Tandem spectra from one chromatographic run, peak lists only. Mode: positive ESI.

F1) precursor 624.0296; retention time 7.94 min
M/Z, height
290.9240, 4
331.9578, 4
393.9744, 3
413.9754, 3
475.9942, 5
477.9931, 5
540.0054, 10
558.0166, 5
622.0285, 100

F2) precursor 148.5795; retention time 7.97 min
M/Z, height
106.0032, 13
107.0697, 3
119.0712, 4
120.0808, 4
123.0985, 4
124.0113, 3
132.0016, 4
133.0841, 3
134.0965, 49
135.1035, 100
142.0252, 3
145.9224, 3

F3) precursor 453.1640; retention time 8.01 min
M/Z, height
155.0847, 9
186.9373, 9
224.1579, 9
254.8721, 12
263.9626, 10
288.8720, 10
320.9689, 12
341.1694, 10
344.9440, 15
359.2256, 13
360.9381, 16
367.9441, 11
368.9106, 10
383.1195, 13
387.2246, 11
417.0483, 14
431.0765, 11
453.1651, 100

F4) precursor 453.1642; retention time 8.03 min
M/Z, height
119.0843, 12
229.9969, 13
236.9852, 9
270.9767, 9
276.8727, 9
295.0645, 10
316.8710, 10
317.0056, 10
323.9387, 12
346.8836, 10
370.9393, 12
373.2081, 15
377.8979, 11
391.2138, 13
413.2122, 12
416.0697, 10
444.3125, 14
453.1657, 100

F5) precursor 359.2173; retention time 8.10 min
M/Z, height
188.0737, 7
210.8774, 6
231.9145, 6
249.8106, 6
251.0168, 7
272.0030, 6
292.9419, 6
296.1937, 6
301.1741, 6
308.9465, 7
336.7796, 7
336.9662, 7
337.1998, 7
338.1689, 7
339.2018, 8
340.9120, 8
352.0027, 7
359.2188, 100

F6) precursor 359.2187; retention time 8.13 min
M/Z, height
176.9412, 11
205.0371, 10
243.0872, 15
249.9113, 10
261.9426, 13
267.0335, 15
268.9329, 10
300.9221, 11
309.9022, 10
317.8141, 15
319.9607, 14
321.0295, 13
324.9281, 11
331.1424, 11
348.7692, 10
352.8326, 13
357.1999, 39
359.2156, 100

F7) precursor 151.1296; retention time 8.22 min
M/Z, height
119.0713, 4
120.0797, 17
122.0984, 3
133.0881, 4
134.0963, 38
135.1040, 100
136.1069, 13
151.1311, 24

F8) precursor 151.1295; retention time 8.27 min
M/Z, height
107.0732, 5
120.0780, 9
128.0224, 4
132.0016, 4
134.0959, 30
135.1038, 100
136.1067, 11
151.1305, 21

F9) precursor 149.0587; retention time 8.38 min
M/Z, height
105.0324, 18
120.0785, 7
134.0963, 29
135.1036, 100
136.1044, 9
149.0586, 18

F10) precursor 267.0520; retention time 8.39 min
M/Z, height
95.0835, 27
116.9524, 26
118.9185, 61
136.9305, 100
146.9435, 23
154.9415, 91
156.9390, 31
179.0021, 44
180.9585, 30
185.0074, 25
186.9725, 24
192.9571, 26
193.9655, 23
210.9640, 28
216.9608, 26
223.0269, 23
225.1108, 27
261.9679, 23

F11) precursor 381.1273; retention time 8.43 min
M/Z, height
136.9344, 12
158.9650, 11
171.1208, 10
188.9482, 10
297.9399, 14
313.2033, 18
313.9376, 14
316.9067, 16
318.9898, 11
322.2683, 11
342.2328, 10
342.9917, 11
343.1277, 10
349.7811, 12
358.2099, 12
361.1410, 10
379.1606, 14
381.1289, 100

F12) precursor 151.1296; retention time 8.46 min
M/Z, height
134.0965, 27
135.1034, 100
136.1057, 6
151.1291, 20

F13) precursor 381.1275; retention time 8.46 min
M/Z, height
187.9020, 18
245.9256, 12
251.9482, 14
274.9424, 11
285.8965, 15
285.9706, 12
296.0194, 11
296.9515, 14
324.8890, 11
324.9536, 12
333.2030, 12
339.0959, 12
340.1192, 11
341.0264, 13
343.1479, 13
353.9250, 11
367.0211, 12
381.1296, 100

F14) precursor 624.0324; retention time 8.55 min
M/Z, height
289.9419, 3
331.9500, 4
393.9702, 4
413.9735, 5
475.9919, 5
477.9866, 6
540.0048, 11
622.0294, 100
624.0303, 5

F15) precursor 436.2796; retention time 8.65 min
M/Z, height
98.9849, 23
109.0996, 13
173.0174, 12
174.0229, 17
227.0997, 12
235.0988, 12
264.2695, 25
265.2638, 13
282.2817, 36
283.2808, 22
362.2593, 13
364.9157, 12
399.4528, 15
410.1921, 15
418.2668, 22
419.2698, 21
420.3024, 17
436.2817, 100

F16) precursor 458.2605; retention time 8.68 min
M/Z, height
136.9345, 8
217.0403, 9
221.1764, 9
241.0468, 7
252.9252, 8
260.0744, 7
264.2798, 8
266.9232, 7
334.1809, 8
371.9253, 9
389.8494, 9
397.2105, 9
411.8705, 8
415.2203, 80
416.2249, 21
418.2321, 7
455.2573, 7
458.2655, 100

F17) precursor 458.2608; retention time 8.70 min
M/Z, height
146.9991, 12
151.0198, 12
161.8716, 15
176.9905, 37
202.9253, 14
277.9634, 15
288.9668, 13
309.8919, 15
313.0425, 15
344.9294, 19
392.1711, 12
397.2078, 21
405.9865, 15
415.2210, 100
418.2259, 16
419.1320, 13
454.1071, 13
458.2621, 57

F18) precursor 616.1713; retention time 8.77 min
M/Z, height
107.9696, 11
219.0975, 15
310.9929, 11
318.9149, 14
404.9284, 11
437.3802, 12
475.4080, 14
498.1447, 20
529.0622, 11
534.4317, 11
555.1624, 11
556.1797, 13
557.1614, 77
558.1668, 33
559.1698, 21
609.9157, 12
614.1837, 12
616.1755, 100

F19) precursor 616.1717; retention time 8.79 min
M/Z, height
96.0424, 12
188.0926, 27
219.9408, 13
304.0929, 13
313.2702, 16
354.9439, 12
355.8969, 12
411.8300, 12
467.1387, 13
498.1554, 31
532.3005, 13
541.1659, 13
557.1628, 100
558.1666, 46
562.3039, 13
580.3237, 17
598.3281, 20
616.1768, 93

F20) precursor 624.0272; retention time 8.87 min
M/Z, height
331.9554, 3
393.9707, 6
415.9706, 3
455.9854, 6
475.9967, 4
477.9894, 7
540.0056, 13
558.0209, 5
622.0291, 100

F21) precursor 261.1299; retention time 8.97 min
M/Z, height
119.9612, 12
150.1113, 7
160.9891, 15
171.0661, 11
189.1041, 13
203.1408, 10
212.9142, 10
222.1847, 12
229.0533, 11
230.0725, 6
238.0343, 9
239.8894, 7
241.1023, 9
245.2299, 10
258.2896, 7
259.2757, 17
259.3085, 5
261.1291, 100

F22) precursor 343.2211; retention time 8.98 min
M/Z, height
151.9825, 11
160.1090, 8
163.0791, 9
179.9882, 8
184.0803, 9
197.9858, 8
203.9955, 7
209.9855, 7
229.8945, 10
243.1339, 9
247.1160, 8
258.9042, 10
283.8574, 12
300.9257, 8
305.1802, 8
323.2015, 9
341.2053, 17
343.2234, 100

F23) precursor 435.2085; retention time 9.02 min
M/Z, height
115.0758, 15
136.9344, 13
146.9802, 11
154.9880, 14
160.9991, 12
166.1508, 12
181.0148, 14
318.0163, 12
321.1416, 100
322.1492, 13
334.3662, 11
336.8929, 12
354.8801, 11
370.9240, 12
378.9084, 13
405.0085, 11
426.4815, 12
435.2092, 39

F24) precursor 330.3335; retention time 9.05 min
M/Z, height
102.0898, 7
175.1166, 5
183.0286, 5
196.9174, 7
211.8438, 5
228.1444, 7
228.9116, 5
256.9893, 9
257.2191, 5
267.9351, 6
273.1004, 6
284.1356, 6
286.3002, 7
289.1430, 5
312.3230, 10
313.3417, 7
314.3359, 6
330.3365, 100

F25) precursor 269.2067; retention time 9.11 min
M/Z, height
118.9216, 7
136.9288, 8
145.0967, 8
151.1079, 8
155.0427, 9
155.0848, 7
159.0782, 8
175.9843, 9
183.1473, 8
184.8805, 7
188.9141, 7
203.8791, 9
228.9751, 7
230.9005, 8
246.0754, 7
249.1256, 9
267.1151, 8
269.2086, 100

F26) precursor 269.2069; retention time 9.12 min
M/Z, height
118.9193, 4
136.9310, 5
138.9610, 4
142.0751, 4
154.9399, 4
160.9941, 4
162.9419, 3
169.0831, 4
173.1313, 3
174.8771, 5
183.1149, 5
184.1181, 4
216.9758, 4
221.9733, 5
228.9720, 4
229.2250, 4
238.9871, 5
269.2087, 100

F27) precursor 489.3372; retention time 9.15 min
M/Z, height
115.9752, 14
184.0802, 15
229.9275, 14
266.9099, 11
283.2808, 11
326.8755, 11
338.9930, 15
344.8849, 12
361.3920, 12
384.7534, 12
398.0932, 12
404.9484, 13
413.0181, 11
432.3956, 15
439.6682, 12
439.9771, 12
442.9711, 12
489.3364, 100

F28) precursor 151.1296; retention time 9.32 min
M/Z, height
106.0685, 3
120.0812, 11
133.0882, 3
134.0962, 32
135.1040, 100
136.1083, 12
148.1106, 5
151.1305, 22

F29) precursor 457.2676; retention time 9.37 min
M/Z, height
125.0005, 14
135.1170, 15
145.9980, 27
176.9915, 54
195.0029, 12
219.0210, 20
252.9125, 21
265.2804, 15
266.2867, 24
284.2929, 14
362.9982, 12
386.2133, 13
399.2186, 21
400.2168, 14
413.0063, 19
417.2342, 100
435.7448, 21
436.2574, 24

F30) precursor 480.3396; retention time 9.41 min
M/Z, height
104.1035, 15
166.0612, 13
184.0739, 45
201.1290, 15
232.0935, 13
240.0960, 13
265.9843, 16
279.0295, 14
281.0845, 23
328.8540, 15
341.0997, 15
363.1953, 14
426.0256, 14
432.3131, 15
454.0648, 14
458.1920, 14
478.2791, 14
480.3443, 100

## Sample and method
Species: Fusobacterium periodonticum
Mass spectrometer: maXis
Run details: material: biofilm extract
Study: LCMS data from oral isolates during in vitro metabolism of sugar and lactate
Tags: oral bacteria
